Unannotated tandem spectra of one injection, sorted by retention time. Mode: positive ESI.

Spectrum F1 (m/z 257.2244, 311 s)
95.0881 / 12; 101.0590 / 7; 165.1269 / 12; 170.1912 / 19; 203.1723 / 11; 227.1274 / 5; 239.0583 / 10; 239.1428 / 12; 253.0798 / 11; 257.2234 / 100

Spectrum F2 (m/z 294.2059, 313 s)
95.0865 / 6; 140.1366 / 3; 164.0732 / 3; 164.1155 / 3; 165.1272 / 5; 167.0640 / 20; 182.0797 / 21; 183.0905 / 3; 192.0751 / 3; 195.1489 / 5; 203.1398 / 3; 205.1171 / 4; 235.2082 / 5; 253.1047 / 4; 275.2688 / 5; 278.1491 / 1; 278.2177 / 4; 279.1676 / 2; 294.2089 / 100

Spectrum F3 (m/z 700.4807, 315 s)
238.2548 / 8; 268.2639 / 100; 269.2674 / 17; 286.2747 / 90; 287.2790 / 18; 415.2177 / 2; 700.4799 / 11

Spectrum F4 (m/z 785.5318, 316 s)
163.0601 / 21; 189.0576 / 18; 192.1141 / 15; 197.1983 / 19; 227.1243 / 15; 228.1706 / 17; 233.1424 / 18; 246.1527 / 13; 249.1545 / 27; 268.2681 / 100; 269.2675 / 30; 286.2940 / 17; 287.2784 / 12; 291.2033 / 17; 293.1532 / 15; 324.1517 / 14; 348.2783 / 13; 357.0653 / 15; 370.3094 / 19; 371.3392 / 80; 375.2625 / 12; 393.1591 / 14; 401.2095 / 17; 415.2260 / 16; 429.1481 / 20; 437.2023 / 23; 471.1811 / 20; 501.3263 / 17; 512.2191 / 16; 644.2950 / 14; 704.4387 / 20; 709.0995 / 17; 722.5409 / 20; 756.4022 / 17; 767.4935 / 14; 782.3896 / 14

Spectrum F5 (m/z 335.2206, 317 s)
101.0601 / 5; 104.0738 / 6; 115.1120 / 6; 121.1009 / 5; 125.0955 / 7; 143.0862 / 6; 152.1688 / 4; 159.0980 / 6; 179.1158 / 6; 211.1602 / 4; 241.1394 / 4; 273.1871 / 9; 289.2153 / 7; 294.1301 / 5; 301.1954 / 4; 311.2155 / 4; 333.1902 / 4; 335.2177 / 100

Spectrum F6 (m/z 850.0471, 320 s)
245.9396 / 3; 246.0085 / 3; 248.9162 / 3; 299.9312 / 3; 431.9435 / 2; 432.9388 / 2; 451.9563 / 4; 460.9894 / 3; 471.9742 / 3; 543.9662 / 2; 635.9546 / 2; 655.9840 / 6; 675.9843 / 11; 695.9819 / 2; 808.0051 / 100; 809.0065 / 13; 850.0471 / 48

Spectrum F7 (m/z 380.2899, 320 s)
99.0480 / 7; 110.0714 / 17; 125.0755 / 6; 136.1272 / 7; 146.1001 / 8; 156.0755 / 20; 157.0786 / 5; 170.1217 / 7; 179.1003 / 7; 186.1453 / 8; 205.1301 / 5; 250.1585 / 5; 257.1960 / 4; 296.2289 / 5; 305.2050 / 6; 334.2780 / 6; 343.2130 / 8; 346.7206 / 2; 362.2774 / 4; 363.2596 / 3; 363.3289 / 8; 378.2010 / 6; 380.2862 / 100

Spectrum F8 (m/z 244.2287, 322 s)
96.0907 / 11; 109.1000 / 15; 187.0970 / 11; 205.1391 / 10; 207.1945 / 10; 227.2110 / 23; 244.2313 / 100

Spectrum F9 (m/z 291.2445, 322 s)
95.0845 / 20; 97.0665 / 11; 109.1002 / 17; 127.1058 / 3; 135.1224 / 6; 137.0858 / 3; 141.1016 / 10; 149.1335 / 7; 164.1474 / 10; 203.1809 / 9; 209.1565 / 10; 211.2066 / 10; 228.2534 / 8; 229.1554 / 9; 231.2126 / 21; 232.2145 / 8; 242.2978 / 2; 248.2393 / 3; 249.2398 / 5; 251.1427 / 7; 253.2746 / 7; 268.1254 / 4; 271.2859 / 24; 272.2865 / 5; 275.2039 / 7; 289.1763 / 11; 289.2897 / 31; 291.2423 / 100

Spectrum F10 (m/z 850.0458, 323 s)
95.0903 / 4; 163.9393 / 4; 175.9900 / 5; 221.0728 / 5; 236.9562 / 8; 257.0887 / 4; 279.9531 / 4; 288.2878 / 5; 295.1678 / 5; 300.2955 / 4; 328.9837 / 5; 338.9244 / 5; 359.9427 / 4; 373.1356 / 4; 419.2528 / 4; 430.2881 / 4; 455.2797 / 5; 463.2729 / 5; 503.3456 / 6; 503.9494 / 7; 543.9498 / 9; 544.0021 / 4; 561.9811 / 4; 563.9544 / 5; 563.9949 / 8; 567.3350 / 5; 573.2025 / 4; 603.3335 / 4; 675.9927 / 15; 676.9656 / 6; 808.0007 / 100; 808.9996 / 27; 810.0223 / 5; 829.4948 / 4; 846.4786 / 4; 850.0557 / 22

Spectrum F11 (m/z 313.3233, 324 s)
86.0587 / 3; 97.0676 / 2; 109.0968 / 3; 112.0813 / 5; 121.0976 / 2; 129.0589 / 4; 135.1151 / 3; 149.0591 / 9; 155.1085 / 2; 181.1646 / 3; 189.1207 / 2; 197.1370 / 2; 211.2018 / 3; 214.1579 / 2; 228.0197 / 2; 230.1468 / 2; 235.1794 / 2; 259.0477 / 2; 259.1971 / 2; 268.2657 / 71; 269.2664 / 16; 271.2532 / 2; 272.9868 / 3; 275.1734 / 2; 277.2345 / 2; 293.2170 / 2; 294.2824 / 3; 295.1357 / 2; 295.2238 / 2; 296.2966 / 2; 297.2415 / 2; 311.1338 / 2; 313.3247 / 100

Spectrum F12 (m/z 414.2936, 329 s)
95.0615 / 23; 119.0926 / 27; 129.1151 / 15; 130.0444 / 10; 147.0730 / 37; 199.1512 / 9; 215.1270 / 13; 223.0661 / 9; 229.1883 / 15; 230.1346 / 15; 257.1422 / 8; 266.1764 / 9; 279.2282 / 11; 281.1355 / 18; 282.1315 / 11; 319.0699 / 12; 335.2848 / 13; 341.2581 / 16; 354.1469 / 10; 355.2649 / 100; 356.2648 / 59; 370.3209 / 10; 371.2556 / 7; 374.3149 / 13; 377.2743 / 12; 390.2019 / 13; 395.1929 / 12; 397.1874 / 12; 397.2633 / 9; 398.2398 / 8; 398.2775 / 8; 412.3418 / 11

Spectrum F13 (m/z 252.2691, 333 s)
79.0553 / 6; 85.1046 / 10; 95.0861 / 13; 98.1060 / 8; 107.0833 / 6; 125.1387 / 10; 133.1029 / 11; 135.1161 / 11; 161.1373 / 7; 185.1582 / 12; 235.2114 / 11; 252.2711 / 100

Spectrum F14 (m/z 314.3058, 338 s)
95.0844 / 30; 121.0989 / 28; 135.1192 / 28; 149.0609 / 100; 159.0099 / 20; 166.1303 / 36; 167.1094 / 20; 181.1578 / 24; 190.1085 / 41; 207.1846 / 22; 228.0258 / 27; 230.1383 / 6; 257.1033 / 15; 259.2097 / 36; 267.2236 / 18; 269.1698 / 16; 269.2528 / 20; 276.1832 / 6; 294.2120 / 40; 295.1831 / 17; 295.2390 / 9; 296.2983 / 89; 312.2530 / 33; 312.2949 / 44

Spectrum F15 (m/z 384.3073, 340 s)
85.0303 / 22; 95.0809 / 5; 116.0732 / 18; 129.0599 / 16; 129.0995 / 17; 161.0736 / 10; 187.1106 / 15; 211.1666 / 12; 232.0862 / 9; 240.2731 / 14; 243.2345 / 13; 245.1980 / 15; 251.2001 / 8; 252.1919 / 14; 263.2463 / 16; 273.1813 / 15; 278.2549 / 12; 306.2833 / 3; 321.2466 / 10; 326.3027 / 10; 337.2752 / 13; 347.2130 / 11; 365.2761 / 15; 365.3003 / 7; 365.8513 / 7; 367.0906 / 4; 382.1878 / 14; 382.2575 / 17; 384.3130 / 100

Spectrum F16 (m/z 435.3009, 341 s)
95.0814 / 18; 97.0680 / 13; 125.0834 / 9; 144.0795 / 11; 152.0823 / 8; 163.1518 / 7; 167.0814 / 14; 170.1012 / 10; 174.1347 / 13; 188.0802 / 10; 191.1251 / 12; 200.0843 / 11; 205.1052 / 8; 208.0795 / 11; 213.1466 / 9; 224.1399 / 15; 226.0914 / 9; 226.1619 / 10; 228.1105 / 13; 231.1188 / 9; 235.2163 / 10; 243.1270 / 13; 299.1783 / 9; 327.2438 / 9; 330.2621 / 7; 351.2278 / 5; 359.2217 / 13; 362.2753 / 8; 374.2856 / 8; 405.1652 / 6; 418.2649 / 15; 418.2864 / 17; 419.2738 / 23; 420.3163 / 15; 428.1895 / 6; 435.3009 / 100

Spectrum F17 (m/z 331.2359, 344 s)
149.0641 / 3; 155.0994 / 4; 171.1072 / 3; 187.1086 / 2; 245.1317 / 3; 251.1999 / 3; 253.2142 / 6; 257.1840 / 3; 268.2560 / 2; 271.2018 / 100; 272.2122 / 15; 273.2273 / 3; 283.1991 / 2; 286.0620 / 2; 314.3006 / 3; 315.1320 / 2; 315.2370 / 3; 329.2147 / 4

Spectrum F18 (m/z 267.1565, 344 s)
99.0815 / 17; 113.0956 / 14; 137.0940 / 13; 153.1277 / 14; 158.1017 / 14; 165.1300 / 17; 173.1281 / 11; 185.1468 / 13; 207.1829 / 20; 227.1977 / 13; 235.1666 / 12; 248.2127 / 10; 249.1486 / 15; 249.2222 / 14; 262.9757 / 5; 267.1553 / 100

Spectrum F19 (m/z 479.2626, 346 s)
122.0272 / 32; 137.1316 / 10; 151.9820 / 8; 153.9976 / 11; 167.0625 / 12; 177.9931 / 6; 183.1033 / 10; 203.1334 / 8; 203.9086 / 11; 205.9892 / 8; 216.1777 / 7; 235.1465 / 6; 241.0322 / 34; 242.0373 / 16; 247.1711 / 12; 263.1247 / 5; 275.1198 / 10; 296.2966 / 97; 297.2990 / 5; 308.2905 / 39; 308.3233 / 8; 309.2174 / 10; 315.1577 / 7; 329.1640 / 6; 355.2188 / 6; 358.2380 / 61; 360.2553 / 7; 361.2366 / 9; 447.3354 / 9; 451.2520 / 6; 460.2812 / 6; 476.3192 / 5; 476.3584 / 7; 477.2963 / 11; 477.3831 / 9; 479.2567 / 100

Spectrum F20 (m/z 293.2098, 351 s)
137.1380 / 7; 177.1659 / 10; 234.1461 / 9; 266.2623 / 7; 276.2069 / 4; 277.2311 / 8; 278.2268 / 12; 291.2017 / 15; 291.2404 / 39; 293.2137 / 100

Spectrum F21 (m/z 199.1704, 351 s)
93.0718 / 49; 97.0687 / 44; 115.1138 / 20; 128.1139 / 20; 181.1345 / 5; 181.1535 / 15; 181.2129 / 5; 182.1228 / 19; 199.1715 / 100

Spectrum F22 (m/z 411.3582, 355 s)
107.0817 / 5; 117.0697 / 8; 130.0916 / 8; 173.0888 / 10; 207.0803 / 7; 209.1517 / 11; 217.1927 / 7; 231.1747 / 13; 267.2063 / 7; 295.2062 / 8; 309.2142 / 6; 320.2582 / 6; 331.1698 / 8; 348.3180 / 6; 351.2473 / 10; 352.3242 / 8; 371.1583 / 11; 379.2372 / 10; 392.3850 / 13; 393.2695 / 8; 393.3061 / 12; 409.0894 / 6; 409.2248 / 13; 409.2873 / 4; 411.3554 / 100

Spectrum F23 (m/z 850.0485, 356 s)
99.0474 / 5; 133.0897 / 3; 180.0786 / 4; 216.9522 / 5; 227.1257 / 4; 229.1332 / 4; 236.1253 / 3; 246.9167 / 4; 254.9762 / 4; 283.2742 / 3; 297.2302 / 7; 324.9260 / 3; 339.9347 / 5; 340.9225 / 4; 348.9697 / 4; 349.2335 / 3; 367.2382 / 6; 370.9827 / 4; 372.3640 / 4; 380.2801 / 4; 404.1750 / 4; 431.1409 / 4; 431.9518 / 5; 434.9785 / 4; 440.0090 / 4; 451.9782 / 5; 498.0029 / 4; 519.3229 / 4; 543.9566 / 7; 635.9673 / 4; 675.9932 / 14; 687.3814 / 4; 808.0024 / 100; 809.0067 / 23; 809.9921 / 4; 850.0522 / 47

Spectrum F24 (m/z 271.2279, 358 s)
97.1029 / 10; 105.0702 / 15; 130.1224 / 17; 131.0722 / 8; 160.1350 / 10; 177.1654 / 11; 185.1561 / 7; 187.1515 / 10; 211.2048 / 9; 214.1837 / 8; 217.1997 / 8; 224.2021 / 6; 225.2295 / 7; 227.2191 / 12; 236.2009 / 3; 253.2136 / 6; 254.2224 / 9; 271.2316 / 100

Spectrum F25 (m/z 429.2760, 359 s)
99.0432 / 5; 99.0807 / 3; 121.0397 / 6; 138.0897 / 3; 169.1052 / 3; 193.0606 / 2; 258.1441 / 4; 262.2551 / 2; 275.0620 / 3; 275.1390 / 4; 281.2093 / 2; 306.2100 / 3; 322.2604 / 3; 322.3000 / 3; 323.3142 / 9; 324.3109 / 11; 325.3131 / 7; 333.2121 / 3; 343.1983 / 4; 367.1730 / 2; 369.2733 / 2; 375.2654 / 4; 383.2713 / 3; 385.1825 / 4; 385.2322 / 2; 395.2827 / 2; 409.9225 / 2; 410.3836 / 3; 411.2650 / 43; 411.3309 / 3; 412.2650 / 19; 426.3327 / 2; 427.0038 / 4; 427.3360 / 3; 427.3772 / 2; 429.2739 / 100

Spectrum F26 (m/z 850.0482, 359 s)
194.9834 / 3; 217.1063 / 2; 227.9241 / 4; 231.2110 / 3; 245.9346 / 3; 248.1088 / 3; 266.9271 / 3; 315.9363 / 3; 320.9243 / 4; 323.3124 / 3; 348.9684 / 3; 359.0161 / 2; 362.2371 / 3; 363.3085 / 3; 387.3307 / 3; 391.9388 / 2; 426.3841 / 3; 429.2687 / 7; 429.9642 / 2; 430.2697 / 4; 431.9466 / 5; 441.9919 / 3; 443.2096 / 5; 523.9572 / 4; 543.9575 / 7; 563.9719 / 7; 635.9642 / 3; 655.9605 / 2; 655.9857 / 3; 675.9804 / 9; 676.9899 / 3; 694.0058 / 4; 695.9985 / 3; 808.0032 / 100; 809.0064 / 15; 850.0466 / 41

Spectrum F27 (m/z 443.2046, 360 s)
104.0686 / 6; 105.0676 / 7; 107.0714 / 7; 119.0861 / 3; 127.1324 / 4; 163.1153 / 5; 167.1400 / 3; 179.1003 / 4; 184.1049 / 5; 187.1484 / 5; 195.1269 / 6; 233.0713 / 4; 243.1018 / 5; 257.1554 / 7; 264.1660 / 6; 275.1945 / 3; 283.2129 / 7; 290.1845 / 6; 324.2425 / 5; 355.1549 / 3; 356.2607 / 5; 363.3113 / 26; 364.3137 / 4; 383.1638 / 5; 383.3147 / 3; 420.1855 / 3; 424.3557 / 5; 427.3172 / 6; 431.2433 / 3; 437.2018 / 4; 438.2022 / 3; 441.2032 / 7; 441.2706 / 5; 441.2882 / 5; 441.3680 / 3; 443.2064 / 100

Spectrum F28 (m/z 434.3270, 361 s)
127.1095 / 26; 133.0984 / 18; 167.0999 / 15; 175.1090 / 7; 186.1290 / 19; 193.0661 / 21; 196.1745 / 9; 204.0904 / 19; 222.1431 / 17; 250.1780 / 22; 280.1641 / 19; 284.1841 / 14; 285.0952 / 22; 285.2122 / 5; 321.1453 / 24; 328.1848 / 6; 331.2142 / 19; 351.2620 / 11; 374.2049 / 14; 374.3128 / 17; 375.3020 / 27; 405.1274 / 12; 411.1880 / 19; 415.2706 / 13; 417.3012 / 17; 418.2725 / 16; 432.2665 / 9; 432.2968 / 11; 434.3315 / 100

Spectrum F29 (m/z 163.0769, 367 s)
105.0331 / 74; 105.1172 / 3; 145.0865 / 13; 163.0772 / 100

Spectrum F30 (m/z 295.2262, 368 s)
93.0663 / 7; 95.0854 / 14; 109.0687 / 15; 123.1129 / 8; 135.1192 / 8; 161.1293 / 36; 163.1084 / 10; 163.1472 / 17; 165.1273 / 13; 167.0074 / 10; 171.1149 / 13; 172.1230 / 14; 175.1498 / 15; 177.1243 / 11; 179.1393 / 14; 181.1481 / 11; 189.1252 / 4; 212.1569 / 7; 231.0783 / 10; 231.2128 / 10; 237.1046 / 7; 237.2105 / 13; 238.1298 / 8; 238.2181 / 13; 241.2005 / 8; 243.2045 / 10; 249.2272 / 12; 251.1988 / 5; 254.1111 / 9; 260.2058 / 7; 277.2199 / 100; 278.2232 / 7; 293.1735 / 11; 293.2119 / 13

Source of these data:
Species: Homo sapiens
MS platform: maXis
Preparation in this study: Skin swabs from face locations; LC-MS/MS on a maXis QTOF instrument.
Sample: time: day 14, 0 hours after use; material: facial skin swab; treatment: Colgate facial cleanser
Project: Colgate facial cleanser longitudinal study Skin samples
